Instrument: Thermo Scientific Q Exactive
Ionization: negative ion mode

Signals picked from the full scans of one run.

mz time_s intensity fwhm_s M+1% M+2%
366.210 145 2.3e5 4 - -
309.271 145 2.1e5 6 - -
331.190 145 2.0e5 4 - -
275.045 145 1.8e5 5 - -
282.100 145 1.8e5 4 - -
348.678 145 7.1e5 6 - -
247.170 145 4.7e5 4 - -
339.253 145 3.3e5 5 - -
509.456 145 3.3e5 4 - -
284.115 145 3.1e5 3 - -
237.177 145 2.8e5 2 - -
453.230 145 2.7e5 2 - -
513.394 145 2.5e5 2 - -
334.143 145 2.2e5 2 - -
592.864 145 2.1e5 4 - -
525.487 145 2.0e5 2 - -
489.395 145 1.7e5 3 - -
289.623 145 5.1e5 6 - -
271.228 145 3.6e5 5 - -
100.004 145 3.1e5 3 - -
375.256 145 2.2e5 5 - -
263.201 146 4.5e5 5 - -
265.217 146 3.8e5 6 - -
258.241 146 3.4e5 5 - -
304.116 146 2.2e5 2 - -
457.331 146 2.2e5 4 - -
149.024 146 1.8e5 3 - -
375.220 146 6.8e5 5 - -
303.067 146 5.2e5 3 - -
281.101 146 5.1e5 2 - -
301.053 146 4.8e5 2 - -
87.045 146 3.7e5 172 - -
370.154 146 3.5e5 3 - -
533.456 146 2.9e5 4 - -
190.168 146 2.6e5 5 - -
201.149 146 2.0e5 5 - -
578.245 146 6.1e5 6 40 -
280.137 146 5.5e5 5 - -
511.272 146 4.0e5 7 - -
485.326 146 2.8e5 5 - -
393.267 146 2.5e5 6 - -
390.161 146 2.4e5 10 - -
595.271 146 2.4e5 3 - -
681.259 146 2.2e5 3 - -
163.040 146 2.1e5 6 - -
275.131 146 1.8e5 5 - -
677.350 146 1.7e5 2 - -
281.611 146 1.6e5 4 - -
302.128 146 1.6e5 3 - -
309.127 146 1.5e5 8 - -
341.211 146 1.5e5 4 - -
399.089 147 3.1e5 2 - -
352.224 147 2.9e5 6 - -
477.394 147 2.2e5 3 - -
146.024 147 1.9e5 14 - -
417.266 147 1.8e5 4 - -
255.630 147 5.3e5 5 - -
290.118 147 5.3e5 5 - -
451.378 147 4.7e5 3 30 -
404.149 147 3.3e5 9 - -
276.204 147 2.5e5 3 - -
219.139 147 2.1e5 2 - -
623.303 147 1.9e5 4 - -
335.169 147 1.9e5 4 - -
229.208 147 1.5e5 4 - -
279.087 147 6.0e5 2 - -
283.116 147 5.9e5 3 - -
329.240 147 5.6e5 3 - -
475.378 147 3.2e5 4 - -
294.984 147 2.2e5 10 - -
483.441 147 2.1e5 2 - -
311.258 147 1.4e5 4 - -
636.299 147 1.2e5 5 - -
357.149 148 6.8e5 6 - -
165.128 148 2.8e5 4 - -
367.165 148 2.5e5 4 - -
501.215 148 2.4e5 4 - -
479.410 148 2.3e5 3 - -
249.150 148 2.1e5 6 - -
295.133 148 2.1e5 3 - -
222.158 148 1.7e5 5 - -
374.139 148 1.7e5 12 - -
367.042 148 1.7e5 2 - -
258.153 148 1.4e5 4 - -
291.124 148 8.2e5 5 - -
225.186 148 6.2e5 6 - -
239.165 148 3.4e5 5 - -
239.201 148 3.0e5 6 - -
302.617 148 2.7e5 6 - -
313.238 148 2.3e5 5 - -
220.146 148 2.1e5 2 - -
154.014 148 2.0e5 12 - -
196.994 148 1.9e5 19 - -
353.305 148 1.3e5 5 - -
497.362 148 1.3e5 4 - -
270.077 148 1.3e5 2 - -
236.105 148 6.0e5 4 14 -
356.173 148 4.8e5 9 21 -
545.314 148 4.0e5 6 42 -
258.991 148 3.1e5 5 - -
451.150 148 2.9e5 11 39 -
552.298 148 2.1e5 4 - -
313.073 148 1.9e5 3 - -
256.132 148 1.7e5 6 - -
187.133 148 1.7e5 6 - -
322.078 148 1.6e5 4 - -
388.215 148 1.6e5 2 - -
147.118 148 1.5e5 5 - -
216.994 148 1.4e5 14 - -
156.066 148 1.2e5 2 - -
449.363 148 1.2e5 4 - -
299.076 149 4.9e5 5 42 -
207.139 149 3.4e5 6 - -
399.184 149 2.3e5 6 - -
205.123 149 1.8e5 6 - -
251.012 149 1.5e5 7 - -
263.013 149 1.5e5 8 - -
281.140 149 1.4e5 8 - -
96.009 149 1.2e5 16 - -
355.167 149 1.6e5 6 - -
347.259 149 1.6e5 8 - -
243.196 149 1.5e5 6 - -
316.135 149 1.4e5 7 - -
226.189 149 1.2e5 5 - -
83.025 149 6.4e5 4 - -
283.128 149 1.5e5 5 - -
292.127 149 1.4e5 5 - -
328.663 149 7.1e5 12 - -
262.122 149 1.6e5 6 - -
244.137 150 4.8e5 5 - -
283.421 150 1.6e5 2 - -
211.170 150 1.5e5 9 - -
359.222 150 1.5e5 6 - -
356.676 150 1.4e5 11 - -
315.196 150 9.9e5 5 - -
401.199 150 8.9e5 5 19 -
279.387 150 1.5e5 2 - -
323.621 150 1.4e5 4 - -
334.161 150 4.9e5 4 44 -
357.101 151 8.3e5 5 17 -
314.582 151 4.1e5 6 - -
134.894 151 1.9e5 12 - -
209.097 151 1.4e5 5 - -
271.128 151 1.3e5 7 - -
318.215 151 1.2e5 6 - -
387.238 151 5.8e5 5 - -
417.195 151 5.2e5 6 21 36
283.987 151 3.0e5 6 - -
273.091 151 2.9e5 5 - -
316.200 151 2.2e5 5 - -
181.123 151 2.0e5 6 - -
321.243 151 1.8e5 8 - -
276.029 151 1.5e5 4 - -
508.273 151 1.4e5 6 - -
173.118 151 1.4e5 9 - -
183.139 151 2.2e5 8 - -
271.207 151 1.6e5 6 - -
197.154 152 5.3e5 6 15 -
313.181 152 2.1e5 5 - -
326.146 152 1.4e5 7 - -
629.169 152 1.2e5 6 - -
295.446 152 1.2e5 6 - -
319.227 152 5.9e5 10 24 -
293.212 152 3.2e5 8 - -
240.106 152 2.9e5 5 - -
327.154 152 7.0e5 7 38 -
317.211 152 6.1e5 9 - -
329.671 152 3.5e5 6 28 -
297.109 152 3.1e5 6 - -
415.142 152 1.8e5 6 - -
415.179 152 1.4e5 8 - -
281.176 152 1.3e5 14 - -
363.164 153 3.4e5 7 50 -
179.107 153 1.2e5 4 - -
295.773 153 1.2e5 3 - -
188.035 153 9.9e5 15 - -
340.161 153 2.0e5 6 - -
314.128 153 1.4e5 6 - -
329.170 153 9.4e5 8 10 -
257.175 153 2.9e5 5 - -
261.149 153 1.5e5 9 - -
301.120 153 1.4e5 7 - -
274.048 154 4.0e5 5 32 -
263.632 154 2.6e5 7 - -
415.321 154 1.6e5 6 - -
549.103 154 1.5e5 4 - -
639.298 154 1.3e5 6 - -
527.267 154 1.2e5 16 - -
329.086 154 5.4e5 5 34 -
274.098 154 3.2e5 5 29 -
255.197 154 3.2e5 5 22 -
799.008 154 2.4e5 7 - -
186.158 154 1.9e5 5 - -
350.175 154 1.7e5 6 46 -
361.238 154 1.7e5 11 - -
169.123 154 5.0e5 8 - -
189.038 154 1.3e5 10 - -
297.620 155 4.9e5 6 - -
696.314 155 4.0e5 7 - -
264.138 155 3.8e5 6 30 -
